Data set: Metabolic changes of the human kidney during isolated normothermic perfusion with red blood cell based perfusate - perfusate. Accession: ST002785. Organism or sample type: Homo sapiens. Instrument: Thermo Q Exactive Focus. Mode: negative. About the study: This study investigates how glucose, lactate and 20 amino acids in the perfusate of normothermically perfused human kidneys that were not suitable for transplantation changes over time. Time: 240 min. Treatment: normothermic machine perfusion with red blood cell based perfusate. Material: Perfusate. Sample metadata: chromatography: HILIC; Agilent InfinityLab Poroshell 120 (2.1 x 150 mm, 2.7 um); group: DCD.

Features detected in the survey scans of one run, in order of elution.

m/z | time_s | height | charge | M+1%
417.869 | 754 | 9.7e4 | - | -
738.996 | 754 | 9.4e4 | - | -
552.035 | 754 | 8.6e4 | - | -
591.023 | 754 | 7.5e4 | - | -
241.217 | 754 | 7.5e4 | - | -
194.410 | 754 | 7.2e4 | - | -
134.973 | 754 | 5.3e4 | - | -
511.108 | 754 | 5.3e4 | - | -
317.976 | 754 | 5.0e4 | - | -
115.007 | 754 | 2.7e5 | - | -
494.969 | 754 | 1.3e5 | - | -
145.970 | 754 | 1.2e5 | - | -
389.004 | 754 | 9.9e4 | - | -
278.817 | 754 | 5.0e4 | - | -
143.991 | 754 | 2.5e5 | - | -
174.894 | 754 | 2.3e5 | - | -
80.012 | 754 | 2.2e5 | - | -
159.077 | 754 | 1.2e5 | - | -
405.898 | 754 | 9.2e4 | - | -
650.915 | 754 | 9.1e4 | - | -
302.927 | 754 | 8.4e4 | - | -
474.940 | 754 | 8.3e4 | - | -
307.002 | 754 | 6.7e4 | - | -
436.968 | 754 | 6.1e4 | - | -
606.953 | 754 | 1.8e5 | - | -
588.008 | 754 | 1.6e5 | - | -
465.933 | 754 | 1.5e5 | - | -
766.856 | 754 | 1.0e5 | - | -
630.913 | 754 | 9.1e4 | - | -
652.895 | 754 | 8.7e4 | - | -
171.986 | 754 | 7.7e4 | - | -
576.972 | 754 | 7.5e4 | - | -
94.990 | 754 | 6.6e4 | - | -
368.910 | 754 | 6.3e4 | - | -
450.913 | 754 | 6.1e4 | - | -
452.064 | 754 | 5.0e4 | - | -
116.035 | 754 | 4.7e4 | - | -
656.995 | 755 | 1.9e5 | - | -
330.989 | 755 | 1.4e5 | - | -
614.089 | 755 | 1.4e5 | - | -
151.051 | 755 | 1.1e5 | - | -
314.968 | 755 | 1.1e5 | - | -
123.026 | 755 | 1.1e5 | - | -
670.010 | 755 | 9.0e4 | - | -
505.931 | 755 | 8.3e4 | - | -
369.980 | 755 | 8.2e4 | - | -
386.942 | 755 | 5.9e4 | - | -
156.997 | 755 | 2.6e5 | - | -
532.983 | 755 | 2.0e5 | - | -
684.855 | 755 | 1.7e5 | - | -
516.951 | 755 | 1.5e5 | - | -
633.033 | 755 | 1.3e5 | - | -
396.888 | 755 | 8.8e4 | - | -
478.841 | 755 | 8.5e4 | - | -
169.011 | 755 | 8.3e4 | - | -
217.003 | 755 | 6.9e4 | - | -
248.986 | 755 | 2.5e5 | - | -
154.947 | 755 | 2.0e5 | - | -
373.010 | 755 | 1.8e5 | - | -
330.999 | 755 | 1.4e5 | - | -
383.929 | 755 | 1.3e5 | - | -
434.919 | 755 | 1.1e5 | - | -
192.911 | 755 | 9.8e4 | - | -
384.930 | 755 | 8.7e4 | - | -
223.108 | 755 | 8.5e4 | - | -
436.927 | 755 | 7.5e4 | - | -
485.026 | 755 | 6.4e4 | - | -
376.874 | 755 | 4.6e4 | - | -
710.936 | 756 | 1.4e5 | - | -
598.953 | 756 | 1.2e5 | - | -
143.999 | 756 | 1.1e5 | - | -
159.939 | 756 | 1.1e5 | - | -
533.090 | 756 | 8.4e4 | - | -
129.092 | 756 | 7.3e4 | - | -
466.909 | 756 | 6.7e4 | - | -
635.013 | 756 | 5.7e4 | - | -
177.983 | 756 | 5.7e4 | - | -
97.026 | 756 | 5.7e4 | - | -
510.873 | 756 | 5.5e4 | - | -
76.979 | 756 | 5.2e4 | - | -
412.966 | 756 | 1.1e5 | - | -
718.794 | 756 | 8.1e4 | - | -
167.057 | 756 | 7.7e4 | - | -
237.035 | 756 | 7.3e4 | - | -
119.000 | 756 | 5.2e4 | - | -
581.876 | 756 | 5.0e4 | - | -
100.010 | 756 | 2.4e5 | - | -
407.948 | 756 | 1.0e5 | - | -
196.864 | 756 | 9.5e4 | - | -
412.991 | 756 | 8.2e4 | - | -
472.067 | 756 | 7.4e4 | - | -
575.996 | 756 | 6.1e4 | - | -
526.902 | 756 | 5.5e4 | - | -
478.974 | 756 | 4.5e4 | - | -
471.008 | 757 | 1.1e5 | - | -
171.986 | 757 | 8.1e4 | - | -
448.949 | 757 | 7.8e4 | - | -
475.921 | 757 | 5.2e4 | - | -
232.965 | 757 | 1.8e5 | - | -
84.991 | 757 | 1.2e5 | - | -
430.098 | 757 | 1.1e5 | - | -
193.911 | 757 | 5.8e4 | - | -
272.063 | 757 | 4.8e4 | - | -
354.960 | 757 | 4.5e4 | - | -
347.019 | 757 | 8.7e4 | - | -
340.989 | 757 | 8.2e4 | - | -
455.013 | 757 | 7.3e4 | - | -
118.969 | 757 | 5.8e4 | - | -
140.981 | 758 | 2.0e5 | - | -
183.013 | 758 | 1.9e5 | - | -
614.984 | 758 | 8.8e4 | - | -
456.965 | 758 | 6.2e4 | - | -
141.052 | 758 | 1.8e5 | - | -
124.001 | 758 | 1.7e5 | - | -
160.935 | 758 | 1.3e5 | - | -
127.996 | 758 | 9.9e4 | - | -
124.040 | 758 | 8.3e4 | - | -
161.046 | 758 | 7.6e4 | - | -
366.946 | 758 | 7.3e4 | - | -
113.993 | 758 | 7.2e4 | - | -
508.963 | 758 | 5.3e4 | - | -
510.025 | 758 | 4.5e4 | - | -
572.872 | 758 | 4.3e4 | - | -
162.978 | 758 | 9.4e4 | - | -
76.970 | 758 | 8.7e4 | - | -
301.927 | 759 | 1.5e5 | - | -
364.960 | 759 | 7.3e4 | - | -
147.029 | 759 | 7.3e4 | - | -
415.963 | 759 | 6.9e4 | - | -
680.955 | 759 | 4.9e4 | - | -
405.912 | 759 | 4.7e4 | - | -
476.911 | 759 | 3.5e4 | - | -
566.027 | 759 | 1.7e5 | - | -
542.832 | 759 | 1.1e5 | - | -
250.144 | 759 | 8.0e4 | - | -
169.011 | 759 | 7.3e4 | - | -
135.045 | 759 | 5.1e4 | - | -
85.029 | 759 | 4.2e4 | - | -
157.005 | 759 | 7.0e4 | - | -
405.899 | 759 | 6.6e4 | - | -
163.087 | 760 | 1.2e5 | - | -
392.937 | 760 | 8.1e4 | - | -
337.925 | 760 | 5.6e4 | - | -
354.892 | 760 | 5.6e4 | - | -
129.092 | 760 | 4.3e4 | - | -
113.024 | 760 | 3.1e4 | - | -
310.934 | 760 | 1.6e5 | - | -
141.058 | 760 | 1.3e5 | - | -
522.830 | 760 | 9.3e4 | - | -
429.105 | 760 | 2.5e5 | - | -
82.003 | 760 | 1.7e5 | - | -
330.963 | 760 | 1.3e5 | - | -
485.026 | 760 | 6.9e4 | - | -
452.064 | 760 | 5.3e4 | - | -
254.897 | 760 | 5.2e4 | - | -
248.057 | 761 | 7.2e4 | - | -
440.898 | 761 | 5.5e4 | - | -
428.870 | 761 | 4.8e4 | - | -
248.960 | 761 | 1.1e5 | - | -
205.974 | 761 | 8.1e4 | - | -
175.020 | 761 | 2.0e5 | - | -
140.979 | 761 | 1.1e5 | - | -
76.979 | 761 | 7.5e4 | - | -
244.962 | 761 | 5.5e4 | - | -
224.165 | 761 | 5.3e4 | - | -
254.961 | 761 | 3.6e4 | - | -
113.993 | 761 | 3.3e4 | - | -
233.154 | 762 | 1.4e5 | - | -
317.976 | 762 | 4.5e4 | - | -
342.895 | 762 | 9.9e4 | - | -
474.046 | 762 | 4.6e4 | - | -
125.900 | 762 | 3.6e4 | - | -
386.885 | 762 | 9.5e4 | - | -
354.924 | 762 | 8.7e4 | - | -
281.248 | 762 | 4.4e4 | - | -
272.883 | 762 | 3.9e4 | - | -
455.014 | 762 | 3.6e4 | - | -
337.235 | 762 | 3.5e4 | - | -
99.032 | 762 | 3.3e4 | - | -
506.006 | 763 | 1.5e5 | - | -
446.880 | 763 | 9.1e4 | - | -
452.080 | 763 | 7.2e4 | - | -
201.025 | 763 | 6.0e4 | - | -
376.907 | 763 | 5.1e4 | - | -
278.817 | 763 | 4.5e4 | - | -
526.903 | 763 | 4.0e4 | - | -
98.967 | 763 | 6.5e4 | - | -
293.175 | 763 | 3.4e4 | - | -
500.873 | 763 | 3.4e4 | - | -
132.868 | 763 | 1.0e5 | - | -
305.875 | 764 | 7.9e4 | - | -
298.905 | 764 | 7.7e4 | - | -
396.911 | 764 | 5.9e4 | - | -
221.104 | 764 | 3.9e4 | - | -
280.921 | 764 | 2.6e5 | - | -
141.052 | 764 | 1.2e5 | - | -
82.003 | 764 | 1.2e5 | - | -
164.011 | 764 | 6.8e4 | - | -
294.904 | 764 | 6.6e4 | - | -
232.915 | 764 | 5.7e4 | - | -
224.096 | 764 | 5.2e4 | - | -
503.882 | 764 | 6.7e4 | - | -
182.988 | 764 | 1.7e5 | - | -
336.890 | 764 | 6.4e4 | - | -
190.955 | 764 | 5.8e4 | - | -
466.909 | 764 | 4.9e4 | - | -
173.957 | 764 | 4.6e4 | - | -
468.858 | 764 | 4.3e4 | - | -
104.035 | 764 | 3.7e4 | - | -
76.979 | 765 | 7.0e4 | - | -
364.903 | 765 | 6.8e4 | - | -
194.410 | 765 | 6.0e4 | - | -
111.947 | 765 | 5.4e4 | - | -
119.001 | 765 | 4.9e4 | - | -
222.933 | 765 | 4.6e4 | - | -
254.897 | 765 | 4.4e4 | - | -
164.978 | 765 | 1.5e5 | - | -
408.867 | 765 | 5.0e4 | - | -
344.319 | 765 | 4.7e4 | - | -
703.950 | 765 | 3.5e4 | - | -
119.947 | 765 | 3.2e4 | - | -
165.951 | 766 | 7.1e4 | - | -
119.070 | 766 | 4.0e4 | - | -
82.003 | 766 | 1.4e5 | - | -
140.982 | 766 | 1.3e5 | - | -
364.877 | 766 | 1.3e5 | - | -
197.014 | 766 | 5.7e4 | - | -
178.963 | 766 | 5.2e4 | - | -
174.907 | 766 | 3.9e4 | - | -
228.931 | 766 | 2.3e5 | - | -
430.849 | 766 | 7.1e4 | - | -
390.063 | 766 | 6.2e4 | - | -
135.045 | 766 | 4.8e4 | - | -
177.983 | 767 | 7.1e4 | - | -
514.843 | 767 | 4.6e4 | - | -
293.926 | 767 | 4.2e4 | - | -
492.891 | 767 | 4.0e4 | - | -
138.019 | 767 | 8.7e4 | - | -
142.065 | 767 | 3.5e4 | - | -
125.899 | 767 | 3.3e4 | - | -
174.898 | 767 | 7.5e4 | - | -
272.922 | 767 | 5.7e4 | - | -
116.035 | 767 | 5.0e4 | - | -
376.874 | 767 | 4.1e4 | - | -
188.939 | 768 | 2.6e5 | - | -
138.999 | 768 | 4.1e4 | - | -
237.035 | 768 | 3.0e4 | - | -
354.891 | 768 | 4.9e4 | - | -
417.869 | 768 | 4.7e4 | - | -
256.905 | 768 | 4.2e4 | - | -
250.939 | 768 | 3.7e4 | - | -
499.872 | 769 | 3.4e4 | - | -
198.965 | 769 | 1.5e5 | - | -
105.019 | 769 | 1.3e5 | - | -
511.109 | 769 | 3.2e4 | - | -
315.254 | 769 | 3.1e4 | - | -
214.911 | 769 | 3.0e4 | - | -
134.865 | 769 | 6.7e4 | - | -
681.967 | 769 | 4.6e4 | - | -
151.040 | 769 | 4.3e4 | - | -
253.217 | 769 | 3.7e4 | - | -
76.979 | 770 | 6.2e4 | - | -
174.895 | 770 | 2.6e5 | - | -
418.870 | 770 | 3.6e4 | - | -
311.168 | 770 | 2.9e4 | - | -
115.007 | 770 | 2.6e5 | - | -
139.080 | 770 | 4.3e4 | - | -
162.978 | 770 | 4.2e4 | - | -
274.887 | 770 | 4.1e4 | - | -
104.035 | 770 | 3.6e4 | - | -
103.003 | 771 | 8.4e4 | - | -
173.957 | 771 | 4.5e4 | - | -
96.986 | 771 | 2.9e4 | - | -
165.951 | 771 | 5.3e4 | - | -
354.924 | 771 | 3.8e4 | - | -
231.023 | 771 | 3.5e4 | - | -
265.147 | 771 | 2.9e4 | - | -
134.973 | 772 | 1.4e5 | - | -
254.961 | 772 | 4.7e4 | - | -
344.319 | 772 | 3.8e4 | - | -
140.981 | 772 | 5.7e4 | - | -
116.962 | 772 | 3.1e4 | - | -
123.021 | 773 | 6.8e4 | - | -
281.248 | 773 | 4.5e4 | - | -
147.049 | 773 | 5.6e4 | - | -
439.107 | 773 | 3.7e4 | - | -
311.086 | 773 | 3.5e4 | - | -
236.971 | 773 | 3.1e4 | - | -
570.848 | 773 | 1.6e5 | - | -
91.031 | 773 | 2.9e4 | - | -
78.958 | 774 | 2.4e5 | - | -
128.035 | 774 | 1.5e5 | - | -
82.003 | 774 | 6.8e4 | - | -
248.973 | 774 | 3.6e4 | - | -
149.108 | 774 | 3.2e4 | - | -
122.033 | 775 | 6.0e4 | - | -
135.030 | 775 | 3.7e4 | - | -
187.097 | 775 | 3.6e4 | - | -
157.050 | 775 | 1.3e5 | - | -
287.397 | 775 | 5.1e4 | - | -
132.030 | 775 | 5.0e4 | - | -
125.900 | 775 | 4.6e4 | - | -
122.967 | 775 | 3.2e4 | - | -
144.029 | 775 | 3.1e4 | - | -
196.865 | 775 | 6.2e4 | - | -
256.905 | 775 | 3.8e4 | - | -
138.936 | 775 | 3.7e4 | - | -
187.072 | 775 | 3.4e4 | - | -
183.004 | 775 | 3.2e4 | - | -
308.900 | 775 | 3.1e4 | - | -
229.119 | 776 | 8.9e4 | - | -
157.994 | 776 | 5.8e4 | - | -
82.003 | 776 | 5.3e4 | - | -
171.066 | 776 | 4.4e4 | - | -
166.957 | 776 | 4.1e4 | - | -
169.011 | 776 | 3.5e4 | - | -
304.078 | 776 | 3.0e4 | - | -
165.040 | 776 | 9.7e4 | - | -
201.412 | 776 | 8.1e4 | - | -
145.051 | 776 | 3.7e4 | - | -
172.088 | 776 | 3.3e4 | - | -
185.154 | 776 | 3.3e4 | - | -
188.966 | 776 | 3.3e4 | - | -
247.990 | 776 | 1.7e5 | - | -
239.016 | 776 | 1.6e5 | - | -
162.041 | 776 | 1.0e5 | - | -
205.071 | 776 | 5.7e4 | - | -
221.104 | 776 | 4.2e4 | - | -
143.034 | 776 | 3.4e4 | - | -
140.971 | 777 | 2.5e5 | - | -
191.055 | 777 | 7.8e4 | - | -
344.319 | 777 | 5.0e4 | - | -
343.820 | 777 | 3.0e4 | - | -
161.045 | 777 | 2.6e5 | - | -
163.024 | 777 | 1.1e5 | - | -
189.077 | 777 | 8.4e4 | - | -
158.046 | 777 | 6.9e4 | - | -
171.027 | 777 | 4.2e4 | - | -
159.030 | 777 | 3.7e4 | - | -
284.919 | 777 | 3.1e4 | - | -
235.953 | 777 | 6.0e4 | - | -
174.040 | 777 | 3.8e4 | - | -
249.986 | 777 | 2.9e4 | - | -
79.957 | 777 | 2.8e4 | - | -
115.007 | 778 | 2.5e5 | - | -
133.014 | 778 | 1.9e5 | - | -
370.060 | 778 | 1.8e5 | - | -
392.042 | 778 | 7.3e4 | - | -
605.955 | 778 | 4.3e4 | - | -
75.009 | 778 | 3.5e4 | - | -
177.040 | 778 | 1.6e5 | - | -
308.060 | 778 | 1.5e5 | - | -
187.097 | 778 | 2.9e4 | - | -
159.077 | 778 | 4.0e4 | - | -
123.021 | 779 | 9.7e4 | - | -
172.901 | 779 | 7.7e4 | - | -
149.009 | 779 | 6.7e4 | - | -
145.077 | 779 | 3.0e4 | - | -
315.041 | 779 | 2.0e5 | 1 | 14
115.003 | 779 | 5.0e4 | - | -
141.052 | 779 | 4.5e4 | - | -
353.010 | 779 | 4.5e4 | - | -
190.035 | 779 | 7.6e4 | - | -
137.996 | 779 | 5.1e4 | - | -
193.024 | 779 | 4.7e4 | - | -
161.071 | 779 | 3.7e4 | - | -
166.022 | 780 | 1.9e5 | - | -
214.910 | 780 | 3.6e4 | - | -
189.040 | 780 | 3.5e4 | - | -
325.184 | 780 | 2.9e4 | - | -
117.019 | 780 | 9.2e4 | - | -
202.035 | 780 | 4.2e4 | - | -
343.994 | 781 | 6.5e4 | - | -
221.066 | 781 | 3.1e4 | - | -
174.893 | 781 | 2.5e5 | - | -
256.905 | 781 | 3.1e4 | - | -
140.971 | 782 | 1.6e5 | - | -
270.062 | 782 | 4.4e4 | - | -
141.053 | 782 | 3.0e4 | - | -
318.360 | 782 | 3.0e4 | - | -
115.007 | 782 | 2.4e5 | - | -
205.035 | 782 | 1.4e5 | - | -
117.056 | 782 | 4.1e4 | - | -
290.077 | 782 | 3.8e4 | - | -
196.863 | 782 | 3.7e4 | - | -
768.790 | 782 | 3.0e4 | - | -
216.854 | 782 | 6.2e4 | - | -
207.014 | 782 | 4.8e4 | - | -
111.009 | 783 | 8.4e4 | - | -
87.045 | 783 | 4.7e4 | - | -
79.957 | 783 | 3.5e4 | - | -
149.108 | 783 | 3.1e4 | - | -
94.990 | 783 | 8.4e4 | - | -
169.086 | 783 | 4.4e4 | - | -
307.876 | 783 | 3.0e4 | - | -
172.088 | 783 | 2.9e4 | - | -
388.876 | 784 | 6.7e4 | - | -
85.029 | 784 | 6.5e4 | - | -
80.975 | 784 | 2.2e5 | - | -
140.973 | 784 | 1.4e5 | - | -
